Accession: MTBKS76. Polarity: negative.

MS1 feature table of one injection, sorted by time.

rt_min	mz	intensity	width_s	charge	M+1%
0.30	190.929	6.6e3	20	-	-
0.30	540.823	2.8e3	15	-	-
0.30	472.835	2.6e3	18	-	-
0.30	608.812	2.4e3	9	-	-
0.30	592.839	2.1e3	12	-	-
0.30	421.885	2.1e3	18	-	-
0.30	376.887	2.1e3	21	-	-
0.30	660.827	2.1e3	9	-	-
0.30	612.788	1.7e3	13	-	-
0.30	524.851	1.7e3	15	-	-
0.30	392.897	1.4e3	13	-	-
0.30	489.873	1.4e3	9	-	-
0.30	324.909	1.3e3	21	-	-
0.30	528.873	1.3e3	9	-	-
0.34	666.845	1.3e4	12	-	-
0.34	582.884	6.7e3	12	-	-
0.34	446.907	6.3e3	12	-	-
0.34	734.833	5.9e3	9	-	-
0.34	310.932	5.6e3	18	-	-
0.34	514.895	5.4e3	12	-	-
0.34	572.857	3.8e3	9	-	-
0.34	374.908	3.8e3	9	-	-
0.34	580.851	3.2e3	12	-	-
0.34	436.881	2.9e3	15	-	-
0.34	371.902	2.9e3	15	-	-
0.34	640.846	2.7e3	9	-	-
0.34	439.890	2.7e3	12	-	-
0.34	504.869	2.3e3	9	-	-
0.34	235.927	2.2e3	20	-	-
0.34	646.861	2.1e3	9	-	-
0.34	676.800	2.1e3	9	-	-
0.34	292.987	2.0e3	9	-	-
0.34	512.863	2.0e3	15	-	-
0.34	124.481	1.9e3	9	-	-
0.34	360.975	1.8e3	9	-	-
0.34	238.932	1.7e3	17	-	-
0.34	428.963	1.6e3	9	-	-
0.34	606.851	1.6e3	9	-	-
0.34	444.875	1.3e3	13	-	-
0.34	393.895	1.3e3	9	-	-
0.38	332.923	1.4e4	9	-	-
0.38	180.973	1.3e4	12	-	-
0.38	264.935	7.7e3	14	-	-
0.38	378.920	7.6e3	15	-	-
0.38	614.831	5.4e3	9	-	-
0.38	578.872	4.6e3	6	-	-
0.38	546.842	4.6e3	12	-	-
0.38	306.920	4.4e3	12	-	-
0.38	650.872	4.3e3	9	-	-
0.38	558.902	3.6e3	9	-	-
0.38	422.926	3.5e3	14	-	-
0.38	510.884	3.5e3	9	-	-
0.38	158.475	3.5e3	9	-	-
0.38	242.944	3.2e3	26	-	-
0.38	490.914	3.1e3	12	-	-
0.38	562.902	3.1e3	9	-	-
0.38	410.866	3.1e3	14	-	-
0.38	478.854	3.0e3	12	-	-
0.38	435.895	3.0e3	12	-	-
0.38	507.878	2.9e3	9	-	-
0.38	367.908	2.9e3	9	-	-
0.38	424.923	2.8e3	12	-	-
0.38	552.067	2.8e3	14	-	-
0.38	192.469	2.8e3	9	-	-
0.38	356.935	2.6e3	17	-	-
0.38	626.891	2.6e3	12	-	-
0.38	496.951	2.4e3	9	-	-
0.38	442.895	2.3e3	9	-	-
0.38	339.913	2.2e3	12	-	-
0.38	402.886	2.0e3	12	-	-
0.38	492.911	1.9e3	9	-	-
0.38	494.913	1.9e3	9	-	-
0.38	560.898	1.8e3	12	-	-
0.38	620.056	1.8e3	9	-	-
0.38	557.861	1.7e3	9	-	-
0.38	299.920	1.7e3	18	-	-
0.38	470.874	1.6e3	12	-	-
0.38	334.899	1.6e3	12	-	-
0.38	231.932	1.5e3	12	-	-
0.38	404.884	1.4e3	17	-	-
0.38	443.867	1.4e3	15	-	-
0.38	648.841	1.3e3	9	-	-
0.38	308.917	1.3e3	9	-	-
0.38	568.857	1.3e3	12	-	-
0.41	354.938	3.8e3	20	-	-
0.41	484.079	3.7e3	14	-	-
0.41	196.947	2.0e3	14	-	-
0.41	342.878	1.4e3	14	-	-
0.74	550.771	1.9e3	23	-	-
0.74	448.847	1.6e3	26	-	-
0.79	370.870	6.7e3	14	1	23
0.79	232.925	3.2e3	11	-	-
0.79	508.815	3.1e3	18	1	37
0.79	285.943	1.6e3	17	-	-
0.84	310.903	1.8e3	20	-	-
0.84	522.068	1.8e3	17	-	-
0.84	392.928	1.5e3	11	-	-
0.84	628.749	1.4e3	23	-	-
0.88	444.091	6.3e3	20	-	-
0.88	314.951	3.2e3	20	-	-
